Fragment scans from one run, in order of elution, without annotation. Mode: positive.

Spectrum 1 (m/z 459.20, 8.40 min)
212.0461 100
276.9318 22
281.0000 6
320.1648 5
328.0306 5
395.2034 6
416.3161 4
422.7037 85
440.2209 9
441.0410 20
449.9552 12
450.7437 11
453.2373 13

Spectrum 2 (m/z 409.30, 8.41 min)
121.8657 5
212.0807 100
227.2095 52
227.9826 10
253.2352 10
276.2540 9
282.0866 21
301.3386 9
328.8714 6
338.8379 27
345.8449 10
347.7267 24
349.0212 23
349.9519 5
352.6512 17
363.0610 12
364.2150 11
365.1441 24
373.3603 5
390.8583 35
391.3729 69
401.3982 24

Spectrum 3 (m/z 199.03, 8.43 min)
68.8862 52
71.9161 19
78.9882 23
81.0725 43
82.9484 97
86.0366 24
93.0134 51
95.0544 44
96.9940 100
99.9380 27
106.9764 63
110.9433 41
114.1040 26
121.1235 53
124.9736 21
128.0735 38
135.0844 19
156.0361 17
158.0003 83
180.1241 26
181.1120 29
190.0901 16

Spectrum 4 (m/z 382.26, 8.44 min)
184.0108 15
198.0001 9
198.8842 5
201.0302 8
211.1917 4
212.2585 27
217.2222 20
228.9927 10
232.1629 6
272.0415 6
280.0884 7
292.0320 6
292.8615 11
297.2202 5
318.0265 13
322.1594 19
339.0050 15
345.2890 6
346.4294 16
364.1260 100
365.0044 12
372.7831 20

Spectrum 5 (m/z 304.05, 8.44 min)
172.1366 22
192.1637 10
193.1548 10
233.2213 7
238.1557 13
242.2129 9
244.2034 11
245.1959 12
250.2399 10
250.9089 21
256.9948 7
258.1229 14
262.9184 100
264.0511 11
268.9879 18
273.0720 10
280.8112 16
285.1722 23
286.1797 62
287.0432 54
294.9506 7
298.2163 14

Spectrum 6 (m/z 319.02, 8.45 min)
160.8010 5
163.0604 9
171.1976 6
204.2023 6
212.7988 7
230.0634 16
233.1937 6
245.0787 10
272.1171 10
273.1887 49
277.9163 84
282.9894 35
284.1981 13
295.8167 11
300.7329 52
301.2336 100

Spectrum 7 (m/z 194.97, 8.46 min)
88.9783 7
133.0216 7
134.9892 13
135.9866 5
137.9980 11
152.8206 6
153.8418 100
177.0457 14

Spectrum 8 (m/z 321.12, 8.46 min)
148.8973 36
156.1564 35
191.1349 7
208.8684 7
249.1957 8
261.2194 40
265.1198 14
275.0737 100
279.1323 10
279.9018 83
285.0742 81
301.1965 28
303.0474 72

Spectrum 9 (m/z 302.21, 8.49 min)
132.0217 8
142.9950 20
170.9906 100
257.0281 4
284.0600 11
285.1371 9

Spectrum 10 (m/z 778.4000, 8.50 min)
312.2580 11
328.2433 21
356.2301 46
453.9522 22
482.2007 100
498.5243 57
499.3707 38
500.3359 35
509.8918 18
516.2907 22
536.9506 25
574.2964 19
602.7922 12
614.1636 16
684.2147 20
689.1929 9
714.4874 12
738.8894 29
742.4432 18
744.9403 48
760.4666 18
768.8029 19

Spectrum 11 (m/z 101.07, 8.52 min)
56.0268 7
59.0615 100
73.9954 12
82.9692 35

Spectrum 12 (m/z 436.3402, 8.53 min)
254.0863 6
272.2215 4
280.9573 6
322.8713 5
391.0477 21
391.9772 100
419.3119 14
420.2611 4
428.1377 10

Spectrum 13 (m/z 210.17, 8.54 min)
154.1455 4
164.0899 4
166.1196 4
168.9188 28
182.1227 9
186.9200 7
188.9523 5
191.9819 12
193.0402 100
193.8791 4
210.1681 16

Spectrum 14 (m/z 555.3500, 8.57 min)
253.9210 4
279.2439 8
343.1774 100
466.2240 31
537.0565 14

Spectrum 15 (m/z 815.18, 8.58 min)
488.1970 46
532.0440 9
599.1328 59
642.8810 32
662.3231 35
694.2371 16
708.2389 19
710.3624 100
726.4501 62
770.4473 19
796.6955 19

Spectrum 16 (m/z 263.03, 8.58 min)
216.8944 100
221.1335 9
234.8385 12
244.9557 14

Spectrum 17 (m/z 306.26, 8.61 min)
145.0228 12
265.0270 7
269.6984 20
288.9055 100

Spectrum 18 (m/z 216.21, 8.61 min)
134.8416 11
138.9910 10
155.1191 4
163.0339 5
164.9753 11
169.9465 10
171.1582 33
174.8702 100
179.1441 5
181.1471 24
198.0060 71
199.1333 36

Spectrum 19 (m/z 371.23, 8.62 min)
128.9877 6
131.0590 5
132.9590 100
146.8864 6
175.0863 5
177.0307 85
195.1790 5
221.0969 26
239.9853 8
259.0156 4
264.9696 25
283.1284 37
309.1124 11
327.2544 35
329.8584 4
353.0020 23

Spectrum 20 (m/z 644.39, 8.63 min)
239.1189 15
256.9896 16
299.9593 5
310.0049 14
316.9436 18
328.0268 100
388.2611 8
413.0878 5
422.9666 6
441.0781 26
480.4742 8
498.1365 15
501.2091 10
585.2348 5
626.3969 26
627.3942 5
635.1043 6

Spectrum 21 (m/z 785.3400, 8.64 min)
409.0000 5
420.0854 39
470.3980 64
500.9033 25
529.1580 20
598.9407 51
611.3680 11
638.6204 27
669.3500 34
686.3408 100
696.4686 36
697.3796 47
699.7408 36
721.4967 14
731.5284 9
748.9715 64
767.3053 30

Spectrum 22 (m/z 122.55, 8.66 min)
76.9167 7
79.0074 28
81.0257 9
94.0594 79
96.1246 10
102.0703 58
103.9785 100
105.0938 82
119.8741 8

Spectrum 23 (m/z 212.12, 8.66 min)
93.8729 73
118.9408 64
170.8729 6
194.0308 13
195.0350 100

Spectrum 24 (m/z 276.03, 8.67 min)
104.1322 20
112.1474 11
149.8982 26
157.9488 8
173.1102 6
176.1632 10
183.0633 13
197.2334 10
198.2333 24
202.0811 29
211.8327 22
215.1900 29
217.0370 26
220.0340 8
230.1650 59
231.1450 29
232.0139 18
240.9125 39
251.9523 13
258.1790 100
258.9638 41
260.9624 7

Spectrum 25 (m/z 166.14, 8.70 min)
119.9522 100
124.0582 31
125.0057 25
137.9181 5
148.0435 23
149.0759 60

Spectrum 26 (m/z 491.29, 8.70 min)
279.0875 100
335.1554 6
369.2466 8
378.8392 5
418.2559 5
432.2634 6
433.0359 5
468.4459 7
473.0815 6
474.4433 8
481.7271 5

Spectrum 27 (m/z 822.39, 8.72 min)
279.1461 9
390.1051 4
397.2223 5
408.2302 8
413.3448 5
497.9640 9
500.0567 4
526.0622 39
544.1257 100
593.4875 10
718.4996 5
804.1271 6
812.9295 14

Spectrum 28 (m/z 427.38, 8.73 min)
128.9033 34
149.0023 6
214.9874 10
229.1242 64
263.8231 5
269.0455 100
278.0258 5
287.0275 62
365.1813 8
377.3365 5
381.0858 6
391.1290 8
405.7429 8
409.0809 18
418.6695 11
419.2953 6

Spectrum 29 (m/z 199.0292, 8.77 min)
71.9076 14
78.9145 16
80.9466 33
82.9266 76
86.0485 10
92.8839 35
94.9440 29
96.9087 61
98.9829 8
100.0541 20
106.9795 44
109.0261 8
111.0511 30
114.1156 27
120.9441 35
124.9827 16
127.9830 17
134.9854 10
156.1072 10
157.8714 100
163.1909 13
181.0307 32

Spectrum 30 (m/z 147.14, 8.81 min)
77.0279 17
78.9953 30
87.0368 7
91.0000 4
105.1254 75
111.0800 32
118.0435 20
118.9300 100
124.0728 65
127.1328 40
137.9518 43

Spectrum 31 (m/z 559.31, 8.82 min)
331.1756 6
357.0311 29
405.1069 4
469.3336 5
470.1410 100
524.0249 4
541.1412 23

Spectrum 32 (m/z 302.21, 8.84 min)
132.0824 10
142.9412 18
171.1175 100
187.9244 4
257.0084 4
266.8125 4
284.1001 19
284.9504 11
293.2156 7

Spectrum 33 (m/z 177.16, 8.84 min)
68.9057 22
88.8819 4
131.0408 22
133.0759 7
135.0849 27
136.0323 5
147.0443 10
148.9755 59
158.8665 31
160.0898 7
168.0175 100

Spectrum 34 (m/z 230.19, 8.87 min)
152.0803 17
170.1192 100
212.1353 73
212.9986 5

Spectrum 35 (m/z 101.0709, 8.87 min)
59.9340 100
83.0032 10

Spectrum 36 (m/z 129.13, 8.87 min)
73.0803 5
76.9356 19
83.0396 33
88.0421 12
100.9921 12
101.9336 15
108.9860 25
110.9768 100
111.8529 14
118.0960 21
120.0062 97

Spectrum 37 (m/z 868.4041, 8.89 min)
326.1324 9
382.2178 12
412.3331 8
442.3070 23
453.1130 7
552.2588 13
582.3364 82
592.3173 7
599.3685 13
600.3625 32
641.0729 9
651.1503 22
668.7157 11
669.2596 32
669.7994 11
671.1704 16
712.3123 84
741.9479 16
824.6340 13
832.2725 47
846.5941 44
850.2557 100

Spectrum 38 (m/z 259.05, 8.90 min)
183.0763 10
212.7615 100
218.0082 35
240.9532 17
242.0608 4

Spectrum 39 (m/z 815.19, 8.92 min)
308.8656 17
368.0933 49
392.4182 23
418.4092 80
419.0840 27
542.1667 8
555.3420 42
568.0834 6
586.2845 100
588.1277 25
639.3334 35
682.3378 62
748.2673 61
754.3279 68
755.4532 34
793.8156 55

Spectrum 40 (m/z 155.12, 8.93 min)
72.9745 100
92.9269 10
95.0260 10
95.9912 11
97.0747 11
108.9467 43
110.9138 17
113.0509 39
123.0520 13
125.1130 12
126.9653 27
136.9111 67
138.0551 9
145.9540 5

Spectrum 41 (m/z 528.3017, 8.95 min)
199.2432 10
211.1646 24
227.0154 18
254.1342 5
284.2074 5
300.1704 15
322.2113 14
340.1843 25
397.1667 32
406.8858 4
415.2011 100
428.1529 4
428.6661 6
441.3117 8
472.3001 4
482.2643 16
509.5021 6
510.1857 18
510.7464 17
519.5511 4

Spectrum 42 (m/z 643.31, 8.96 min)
209.1938 7
228.9533 8
279.1816 100
280.1687 10
296.0769 8
328.9217 14
392.0841 8
413.1974 25
429.1455 15
463.2467 11
494.0824 9
512.4995 7
514.5119 14
521.8143 12
530.8043 17
553.1214 36
569.6967 15
579.4197 15
582.7552 13
589.3782 32
598.7379 15
625.2244 48

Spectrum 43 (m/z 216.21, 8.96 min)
99.8889 4
149.0135 6
153.0480 4
153.8956 6
163.0549 7
171.2059 29
174.8845 52
181.1723 10
188.0680 12
197.9637 47
198.9716 100

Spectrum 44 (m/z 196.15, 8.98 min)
67.0398 8
83.9483 11
95.0595 7
97.8880 5
99.1263 5
105.0332 7
112.0039 10
121.0348 5
133.0466 10
134.0212 6
135.9694 5
137.0481 6
149.9631 9
151.8142 6
153.8953 22
154.9688 100
161.0054 36
168.0142 16
178.0899 42
178.9717 31
184.1802 5
187.0855 10

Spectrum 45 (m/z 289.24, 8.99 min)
136.0661 11
145.0547 26
159.0760 5
168.9664 15
171.0573 10
175.0547 7
199.1109 4
200.0904 5
203.2449 54
207.0893 6
218.1511 7
225.0759 4
229.1964 17
230.1281 10
244.2233 8
245.0423 17
247.7798 74
265.7032 13
271.1458 100
272.0751 14

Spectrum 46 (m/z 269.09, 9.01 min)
154.9875 8
185.1204 6
190.1964 7
215.1591 6
219.1722 5
223.1488 22
227.8360 5
232.9945 6
251.0217 100
251.9923 5

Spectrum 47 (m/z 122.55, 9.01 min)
67.0000 6
95.0357 100
104.9056 29

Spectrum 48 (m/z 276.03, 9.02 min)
218.2318 4
234.1622 6
234.8161 100
240.9371 9
258.0612 19
259.0216 17

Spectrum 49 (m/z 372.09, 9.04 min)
117.0020 10
128.9970 46
147.0442 13
175.0721 5
221.0700 7
226.2440 10
231.1475 5
241.0195 34
259.0744 61
283.0681 10
306.7159 10
313.1447 9
325.9777 100
327.2248 23
328.3057 6
336.1743 7
336.9713 16
349.7509 8
353.0264 12
354.2833 67
355.1510 59
362.9139 9

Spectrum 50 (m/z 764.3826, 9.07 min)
375.2442 5
442.8180 7
443.3723 19
445.1562 8
487.5584 7
490.3853 6
502.2317 7
520.3062 5
536.1447 5
544.3494 6
578.3608 9
587.1357 10
613.3948 26
630.6962 7
631.3643 26
648.8049 8
649.4000 100
657.2383 11
684.2202 5
702.0494 5
746.2281 35
746.8909 4

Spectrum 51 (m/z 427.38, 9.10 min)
129.0247 22
140.8855 7
147.0951 4
236.2455 4
251.2231 10
256.1539 4
263.2449 5
268.9173 100
287.1946 26
301.1718 8
312.1294 9
361.0904 4
364.1087 4
396.1366 10
409.2158 18
418.2943 5

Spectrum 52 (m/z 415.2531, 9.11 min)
133.0079 100
177.0412 50
218.9099 5
220.9879 44
222.9483 4
239.0591 9
265.0294 27
282.9648 16
309.0140 26
327.2494 58
371.2177 45
378.9151 8
397.0836 16
404.1678 4

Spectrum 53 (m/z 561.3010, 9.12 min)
263.1391 100
299.2493 21
373.1259 7
390.8684 8
391.4384 10
396.2184 14
403.3724 6
455.2715 5
508.3348 4
543.3217 19
552.6599 8
554.5256 10

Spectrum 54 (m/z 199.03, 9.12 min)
66.9210 15
68.9762 38
71.9423 19
78.9910 20
80.9648 47
82.9292 76
85.8953 16
92.9666 44
95.0079 54
97.0016 78
99.9497 40
106.9814 57
111.0683 42
114.0557 20
120.9552 43
125.0157 18
128.1302 23
135.0525 19
157.9460 100
163.0734 15
180.1794 17
181.0363 34

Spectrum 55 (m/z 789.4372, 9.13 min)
311.3670 26
372.3683 9
417.2356 16
418.5156 19
423.3992 11
431.0618 27
458.3475 19
459.1736 74
510.1998 11
534.2644 9
568.0822 14
569.2616 19
586.9046 17
597.1557 17
643.5101 10
657.9218 9
682.4000 75
700.2648 100
731.6635 21
745.4866 15
770.9667 21
771.6334 18

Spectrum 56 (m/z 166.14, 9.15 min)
107.0341 7
119.9941 100
124.0007 20
124.9317 15
137.9726 6
148.0953 12
149.0642 44

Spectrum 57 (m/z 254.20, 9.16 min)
159.9536 4
178.0985 6
191.9948 5
198.1043 8
209.0429 28
213.0351 35
218.0286 5
230.8900 7
233.1461 11
236.0973 15
237.0732 100
239.0540 7
240.0042 6
247.0114 4

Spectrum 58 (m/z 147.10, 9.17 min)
69.0529 8
83.9707 7
87.0569 5
101.0315 6
104.9797 13
105.9104 27
110.9029 19
117.0340 4
117.9179 10
118.9780 47
119.9615 5
124.1421 12
125.9586 100
129.0055 12
129.9643 7
132.9871 14

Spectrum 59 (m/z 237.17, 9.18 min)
100.9488 25
102.9689 80
115.0589 4
116.9982 14
120.9264 13
135.1160 5
145.1418 7
159.0646 4
161.0404 100
173.1690 5
175.1101 7
178.1476 5
179.0703 69
191.1656 6
193.1357 9
194.9973 17
196.0385 20
201.0024 7
219.0085 76

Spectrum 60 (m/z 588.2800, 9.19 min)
308.0683 8
373.2942 23
376.0294 5
391.2759 13
441.4096 5
442.4442 9
453.9172 4
474.2560 5
496.8895 23
515.0864 6
516.1416 12
528.2993 14
531.4682 7
532.0101 6
535.2031 89
536.7513 5
551.0546 6
552.5325 19
553.1622 100
570.2562 15

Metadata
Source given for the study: sea water
MS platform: TSQ Vantage (Thermo Scientific)
Sample: material: surface seawater; method: reverse phase LC, TSQ Vantage SRM, ESI; setting: coastal bay, surface water
Dataset: MetaboLights MTBLS293 - GNPS Metabolites from surface seawater collected in Narragansett Bay
